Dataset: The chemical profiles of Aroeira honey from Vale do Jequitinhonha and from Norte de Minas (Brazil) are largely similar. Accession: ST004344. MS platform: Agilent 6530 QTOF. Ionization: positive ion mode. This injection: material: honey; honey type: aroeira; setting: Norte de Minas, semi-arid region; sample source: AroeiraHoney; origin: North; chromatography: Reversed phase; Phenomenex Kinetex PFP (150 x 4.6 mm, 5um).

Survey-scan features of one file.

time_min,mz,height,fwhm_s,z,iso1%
6.37,315.153,1.6e3,7,-,-
6.38,311.074,3.4e3,5,1,24
6.38,122.967,1.7e3,12,-,-
6.39,129.102,1.1e3,26,-,-
6.40,232.133,2.3e3,12,-,-
6.40,140.986,1.2e3,4,-,-
6.40,232.097,2.1e3,14,-,-
6.40,353.303,1.1e3,19,-,-
6.41,315.158,1.1e3,10,-,-
6.44,240.942,2.5e3,93,-,-
6.44,240.126,1.6e3,5,-,-
6.45,114.091,2.2e3,4,-,-
6.45,414.269,1.5e3,8,-,-
6.46,365.106,1.9e3,20,-,-
6.46,131.118,1.7e3,5,-,-
6.46,136.075,1.7e3,4,-,-
6.46,319.129,1.4e3,4,-,-
6.46,146.060,1.2e3,10,-,-
6.47,255.268,1.3e3,4,-,-
6.47,202.086,1.1e3,2,-,-
6.48,162.073,1.3e3,4,-,-
6.49,652.244,2.7e3,7,1,30
6.50,404.056,1.4e3,3,-,-
6.51,150.091,2.2e3,9,-,-
6.51,133.084,2.0e3,9,-,-
6.51,266.131,1.7e3,2,-,-
6.51,721.216,1.4e3,10,-,-
6.51,402.063,2.9e3,6,-,-
6.51,276.055,2.4e3,14,-,-
6.51,220.096,1.8e3,16,-,-
6.51,250.106,1.7e3,9,-,-
6.51,420.035,1.4e3,5,-,-
6.51,218.081,1.4e3,3,-,-
6.51,388.077,1.3e3,6,-,-
6.51,247.114,1.2e3,7,-,-
6.52,699.231,4.4e3,10,-,-
6.52,127.039,3.6e3,12,-,-
6.52,178.122,1.8e3,13,-,-
6.52,265.024,1.4e3,15,-,-
6.53,418.035,2.7e3,14,-,-
6.53,274.109,2.1e3,9,-,-
6.54,144.080,2.4e3,16,-,-
6.54,143.058,2.1e3,11,-,-
6.54,228.103,1.6e3,8,-,-
6.54,202.086,1.6e3,4,-,-
6.54,404.061,1.5e3,4,-,-
6.54,190.087,1.4e3,14,-,-
6.54,710.193,1.3e3,10,1,69
6.54,170.996,1.3e3,6,-,-
6.54,333.108,1.2e3,7,-,-
6.54,146.097,1.1e3,6,-,-
6.55,546.152,1.8e3,6,-,-
6.55,145.050,1.2e3,8,-,-
6.56,412.091,2.2e3,11,1,21
6.56,280.119,2.1e3,8,-,-
6.56,373.106,1.9e3,11,-,-
6.56,244.098,1.9e3,11,-,-
6.56,709.189,3.4e3,8,-,-
6.56,464.063,1.8e3,15,-,-
6.56,298.130,1.6e3,8,-,-
6.56,1058.294,1.3e3,10,-,-
6.56,260.080,1.2e3,7,-,-
6.56,420.033,1.2e3,8,-,-
6.57,382.058,2.9e3,11,1,24
6.57,694.222,2.9e3,9,1,27
6.57,700.233,1.6e3,12,-,-
6.57,708.187,1.1e3,12,-,-
6.58,162.091,3.9e3,18,-,-
6.58,501.158,2.3e3,11,-,-
6.58,715.200,2.3e3,11,1,48
6.58,314.100,1.9e3,7,-,-
6.58,677.241,1.7e3,10,-,-
6.58,855.274,1.5e3,7,1,62
6.58,1064.315,1.2e3,9,-,-
6.59,148.076,4.3e3,6,-,-
6.59,679.236,1.7e3,7,-,-
6.59,381.052,1.5e3,12,-,-
6.59,752.146,1.4e3,11,-,-
6.59,753.155,1.3e3,11,-,-
6.59,134.096,1.1e3,12,-,-
6.60,106.067,4.4e3,9,-,-
6.60,332.110,4.2e3,11,-,-
6.60,255.982,3.1e3,5,-,-
6.60,353.133,2.7e3,6,-,-
6.60,268.118,1.4e3,5,-,-
6.60,306.130,1.3e3,6,-,-
6.60,222.112,1.3e3,3,-,-
6.60,896.243,1.2e3,5,1,44
6.60,730.165,1.2e3,9,-,-
6.60,419.316,1.1e3,8,-,-
6.61,529.151,3.1e3,4,1,32
6.61,701.214,3.1e3,5,1,45
6.61,515.188,2.7e3,6,1,43
6.61,518.212,2.2e3,4,1,49
6.61,387.162,2.2e3,5,-,-
6.61,391.096,1.9e3,6,-,-
6.61,549.163,1.9e3,5,-,-
6.61,499.165,1.8e3,4,-,-
6.61,553.146,1.7e3,7,1,55
6.61,302.010,1.7e3,6,-,-
6.61,1104.240,1.7e3,3,1,63
6.61,556.174,1.5e3,3,-,-
6.61,750.164,1.5e3,5,-,-
6.61,572.138,1.4e3,3,-,-
6.61,354.137,1.2e3,4,-,-
6.61,734.190,1.2e3,4,1,60
6.61,559.164,1.1e3,3,-,-
6.62,520.205,3.7e3,4,1,47
6.62,188.068,3.6e3,5,1,18
6.62,385.085,3.2e3,4,-,-
6.62,539.157,2.4e3,4,-,-
6.62,407.069,1.9e3,4,-,-
6.62,117.058,1.8e3,6,-,-
6.62,421.061,1.6e3,4,-,-
6.62,279.160,1.5e3,9,-,-
6.62,101.039,1.5e3,4,-,-
6.62,542.184,1.5e3,3,-,-
6.62,331.101,1.5e3,6,-,-
6.62,569.119,1.4e3,7,-,-
6.62,386.086,1.4e3,10,-,-
6.62,387.085,1.2e3,5,-,-
6.62,256.986,1.1e3,4,-,-
6.62,102.047,5.4e3,5,-,-
6.62,528.144,3.2e3,9,-,-
6.62,723.194,2.2e3,5,1,40
6.62,731.172,2.0e3,11,-,-
6.62,250.039,1.9e3,7,-,-
6.62,1104.245,1.7e3,6,1,63
6.62,547.139,1.7e3,6,-,-
6.62,106.048,1.4e3,5,-,-
6.62,230.080,1.2e3,12,-,-
6.62,355.129,1.2e3,4,-,-
6.62,392.092,1.2e3,3,-,-
6.62,257.983,1.2e3,5,-,-
6.62,236.091,1.1e3,12,-,-
6.62,544.111,1.1e3,6,-,-
6.63,264.053,1.7e3,8,-,-
6.63,454.169,1.5e3,9,-,-
6.63,108.081,1.2e3,7,-,-
6.63,292.026,1.2e3,15,-,-
6.64,339.105,4.1e3,7,1,21
6.64,329.196,2.6e3,4,-,-
6.64,333.114,1.2e3,8,-,-
6.65,365.105,1.7e3,13,-,-
6.66,150.090,1.5e3,3,-,-
6.66,405.174,1.5e3,8,-,-
6.66,156.077,1.1e3,6,-,-
6.67,112.039,1.3e3,16,-,-
6.67,321.144,3.5e3,5,-,-
6.68,320.124,4.3e3,4,-,-
6.68,294.122,2.1e3,4,-,-
6.72,202.107,3.2e3,4,-,-
6.72,184.097,2.0e3,4,-,-
6.72,402.062,1.2e3,8,-,-
6.73,122.968,1.6e3,7,-,-
6.73,153.138,1.5e3,11,-,-
6.73,265.025,1.4e3,8,-,-
6.73,140.958,1.3e3,24,-,-
6.75,265.022,1.5e3,7,-,-
6.75,119.048,1.2e3,8,-,-
6.76,393.202,4.2e3,4,1,32
6.76,349.178,1.6e3,4,-,-
6.78,446.201,5.1e3,4,1,27
6.78,149.061,2.1e3,4,-,-
6.78,283.124,2.3e3,3,-,-
6.78,179.091,1.2e3,5,-,-
6.79,322.127,1.3e3,3,-,-
6.79,126.949,1.2e3,9,-,-
6.80,120.953,1.6e3,12,-,-
6.80,137.964,1.3e3,16,-,-
6.81,353.303,1.2e3,11,-,-
6.81,319.128,1.2e3,5,-,-
6.82,106.065,4.4e3,7,-,-
6.83,110.071,4.5e3,5,-,-
6.83,149.056,2.1e3,3,-,-
6.83,274.119,2.1e3,4,-,-
6.84,128.951,3.2e3,68,-,-
6.84,230.130,1.9e3,5,-,-
6.84,156.077,1.7e3,5,-,-
6.84,297.240,1.5e3,16,-,-
6.84,125.023,1.4e3,3,-,-
6.84,162.093,1.2e3,3,-,-
6.86,161.071,1.9e3,5,-,-
6.86,262.107,1.8e3,5,-,-
6.86,134.060,1.7e3,5,-,-
6.86,315.155,1.6e3,14,-,-
6.86,170.996,1.5e3,14,-,-
6.86,501.158,1.4e3,4,-,-
6.86,157.076,1.4e3,13,-,-
6.87,132.044,5.1e3,5,-,-
6.87,173.107,3.8e3,4,-,-
6.87,148.075,2.0e3,4,-,-
6.87,152.903,1.5e3,33,-,-
6.87,227.124,1.1e3,7,-,-
6.87,263.105,1.1e3,5,-,-
6.88,126.967,1.4e3,11,-,-
6.88,166.959,1.3e3,7,-,-
6.88,230.081,1.2e3,5,-,-
6.89,298.129,4.8e3,7,1,25
6.89,221.092,3.2e3,13,-,-
6.89,205.096,1.6e3,6,-,-
6.89,188.071,1.4e3,4,-,-
6.89,216.979,1.2e3,14,-,-
6.89,529.153,1.1e3,4,-,-
6.89,217.105,4.0e3,26,-,-
6.89,234.113,2.1e3,6,-,-
6.89,389.133,1.2e3,4,-,-
6.90,136.075,4.1e3,4,-,-
6.90,339.155,2.6e3,14,-,-
6.90,262.143,1.5e3,4,-,-
6.90,339.104,1.4e3,7,-,-
6.91,192.065,1.9e3,3,-,-
6.91,174.056,1.6e3,5,-,-
6.92,178.089,1.8e3,4,-,-
6.92,294.130,1.6e3,8,1,31
6.92,419.316,1.1e3,11,-,-
6.93,177.102,1.4e3,4,-,-
6.94,365.106,1.2e3,15,-,-
6.94,441.298,1.1e3,15,-,-
6.95,294.134,2.7e3,8,-,-
6.95,129.103,1.4e3,9,-,-
6.95,153.137,1.3e3,5,-,-
6.96,109.945,1.5e3,2,-,-
6.96,216.123,1.2e3,13,-,-
6.97,150.026,4.8e3,7,-,-
6.97,250.106,2.2e3,4,-,-
6.97,204.102,2.1e3,5,-,-
6.97,297.240,1.9e3,6,-,-
6.97,315.155,1.5e3,5,-,-
6.97,245.079,1.5e3,3,-,-
6.97,179.071,1.2e3,8,-,-
6.98,124.039,1.1e3,4,-,-
6.99,146.060,2.1e3,9,-,-
6.99,161.060,1.7e3,10,-,-
6.99,174.991,1.2e3,12,-,-
7.00,232.134,2.4e3,25,-,-
7.00,303.145,1.4e3,10,-,-
7.00,363.191,1.4e3,3,-,-
7.00,943.994,1.2e3,13,-,-
7.01,167.033,1.7e3,12,-,-
7.01,353.302,1.3e3,15,-,-
7.01,111.043,1.1e3,11,-,-
7.02,227.128,1.5e3,4,-,-
7.03,170.996,1.3e3,18,-,-
7.03,326.160,1.2e3,4,-,-
7.03,253.126,1.2e3,4,-,-
7.04,329.169,2.0e3,12,-,-
7.05,136.931,4.8e3,130,-,-
7.05,279.160,1.6e3,21,-,-
7.05,206.118,1.6e3,6,-,-
7.05,196.097,1.5e3,5,-,-
7.05,123.045,1.2e3,6,-,-
7.06,317.112,1.4e3,4,-,-
7.07,114.948,1.1e3,20,-,-
7.08,446.202,3.6e3,14,-,-
7.08,260.093,2.0e3,5,-,-
7.09,265.022,1.7e3,27,-,-
7.10,289.155,4.6e3,4,1,22
7.10,329.143,2.4e3,7,1,31
7.11,512.374,3.4e3,5,-,-
7.11,179.089,1.5e3,6,-,-
7.12,116.931,1.4e3,24,-,-
7.13,107.049,3.5e3,5,-,-
7.13,104.058,2.4e3,5,-,-
7.13,501.157,1.1e3,5,-,-
7.14,309.097,2.6e3,7,-,-
7.15,145.076,1.2e3,6,-,-
7.15,194.116,1.1e3,8,-,-
7.16,331.129,5.2e3,4,1,24
7.16,276.123,3.3e3,5,-,-
7.16,513.375,1.5e3,7,1,31
7.16,141.961,1.5e3,5,-,-
7.16,349.139,4.0e3,5,-,-
7.17,176.071,1.4e3,35,-,-
7.18,339.106,3.6e3,13,1,22
7.18,241.944,2.3e3,94,-,-
7.18,127.073,1.3e3,16,-,-
7.18,345.109,1.2e3,5,-,-
7.19,306.132,1.5e3,16,-,-
7.21,391.188,1.6e3,4,1,37
7.22,541.405,1.1e3,7,-,-
7.23,109.102,1.7e3,12,-,-
7.23,122.966,1.4e3,6,-,-
7.23,109.943,1.3e3,2,-,-
7.23,120.954,1.3e3,24,-,-
7.24,121.029,3.3e3,3,-,-
7.24,297.240,3.1e3,6,-,-
7.24,107.085,1.3e3,7,-,-
7.24,261.043,1.1e3,5,-,-
7.25,315.157,1.8e3,6,-,-
7.25,289.095,1.8e3,5,-,-
7.25,441.298,1.2e3,9,1,44
7.26,149.059,3.9e3,7,-,-
7.26,166.086,3.7e3,4,-,-
7.26,117.057,3.6e3,8,-,-
7.26,134.097,2.1e3,16,-,-
7.26,333.105,1.8e3,17,-,-
7.26,273.182,1.3e3,9,-,-
7.26,579.292,1.1e3,4,-,-
7.27,329.172,2.5e3,12,1,20
7.27,192.102,2.2e3,5,-,-
7.27,248.128,2.6e3,19,-,-
7.27,123.117,1.7e3,24,-,-
7.28,186.149,4.5e3,32,1,17
7.28,133.052,3.8e3,4,-,-
7.28,439.209,1.4e3,4,-,-
7.28,154.087,1.2e3,6,-,-
7.29,268.146,2.4e3,14,-,-
7.29,180.086,1.6e3,4,-,-
7.29,492.147,1.2e3,3,-,-
7.30,395.181,1.7e3,3,-,-
7.31,132.044,1.5e3,5,-,-
7.31,135.044,1.5e3,20,-,-
7.31,218.117,1.1e3,4,-,-
7.32,101.038,3.2e3,4,-,-
7.32,113.964,2.1e3,68,-,-
7.32,222.023,1.4e3,5,-,-
7.32,303.143,1.1e3,3,-,-
7.32,111.060,2.6e3,4,-,-
7.32,109.045,2.4e3,6,-,-
7.32,140.957,1.3e3,14,-,-
7.32,142.087,1.2e3,3,-,-
7.33,167.050,3.9e3,4,-,-
7.33,124.076,3.7e3,6,-,-
7.33,128.144,3.6e3,24,-,-
7.33,190.086,3.5e3,35,1,23
7.33,123.060,2.4e3,4,-,-
7.33,108.082,1.1e3,4,-,-
7.34,185.080,1.4e3,4,-,-
7.35,292.118,2.4e3,16,-,-
7.35,389.176,1.2e3,3,-,-
7.36,216.124,1.1e3,7,-,-
7.37,509.181,1.5e3,3,-,-
7.37,114.948,1.1e3,9,-,-
7.38,334.143,1.4e3,5,-,-
7.39,379.100,1.3e3,8,-,-
7.41,145.076,1.8e3,5,-,-
7.41,185.111,1.4e3,15,-,-
7.41,316.131,1.1e3,5,-,-
7.42,258.170,1.4e3,10,-,-
7.42,305.114,1.4e3,6,-,-
7.43,118.918,3.4e3,69,-,-
7.43,216.980,1.1e3,32,-,-
7.44,154.050,3.9e3,4,-,-
7.44,240.941,2.3e3,4,-,-
7.44,222.113,2.0e3,5,-,-
7.45,395.182,4.4e3,4,1,28
7.45,321.144,1.8e3,4,-,-
7.45,353.303,1.5e3,19,-,-
7.45,130.086,1.1e3,5,-,-
7.46,159.066,2.8e3,4,-,-
7.46,311.131,1.3e3,10,-,-
7.46,178.089,1.2e3,4,-,-
7.46,188.072,1.1e3,7,-,-
7.47,319.165,2.0e3,5,-,-
7.47,126.948,1.4e3,26,-,-
7.48,241.105,1.7e3,5,-,-
7.48,151.075,1.1e3,4,-,-
7.48,232.133,2.8e3,48,-,-
7.48,127.073,1.1e3,16,-,-
7.49,391.285,2.9e3,58,-,-
7.49,279.159,2.2e3,12,-,-
7.49,123.117,1.5e3,5,-,-
7.49,122.968,1.5e3,16,-,-
7.50,121.029,3.1e3,10,-,-
7.50,329.172,2.8e3,4,-,-
7.50,315.156,2.3e3,7,-,-
7.50,167.034,1.6e3,24,-,-
7.50,152.903,1.2e3,14,-,-
7.50,245.078,1.1e3,5,-,-
7.51,322.129,2.6e3,5,-,-
7.52,146.061,3.9e3,4,-,-
7.52,161.060,2.2e3,11,-,-
7.52,359.154,1.9e3,6,-,-
7.52,273.184,1.2e3,26,-,-
7.53,313.129,4.1e3,6,1,25
7.53,135.079,1.2e3,5,-,-
7.53,121.100,1.2e3,11,-,-
7.54,308.113,1.8e3,5,-,-
7.54,373.184,4.5e3,4,-,-
7.54,360.107,2.1e3,10,-,-
7.54,337.090,1.6e3,5,-,-
7.54,111.044,1.4e3,19,-,-
7.56,165.055,2.7e3,4,-,-
7.56,281.103,1.6e3,5,-,-
7.56,138.067,1.1e3,4,-,-
7.56,382.148,1.1e3,21,-,-
7.57,542.184,1.2e3,7,-,-
7.58,310.093,2.4e3,11,-,-
7.58,545.127,1.3e3,4,-,-
7.58,350.125,1.2e3,13,-,-
7.58,140.963,1.1e3,5,-,-
7.59,353.305,1.7e3,5,-,-
7.59,170.996,1.6e3,17,-,-
7.59,109.065,2.2e3,7,-,-
7.61,240.941,2.6e3,247,-,-
7.61,502.193,2.3e3,9,-,-
7.62,134.097,1.8e3,5,-,-
7.62,202.087,1.8e3,4,-,-
7.62,441.296,1.1e3,27,-,-
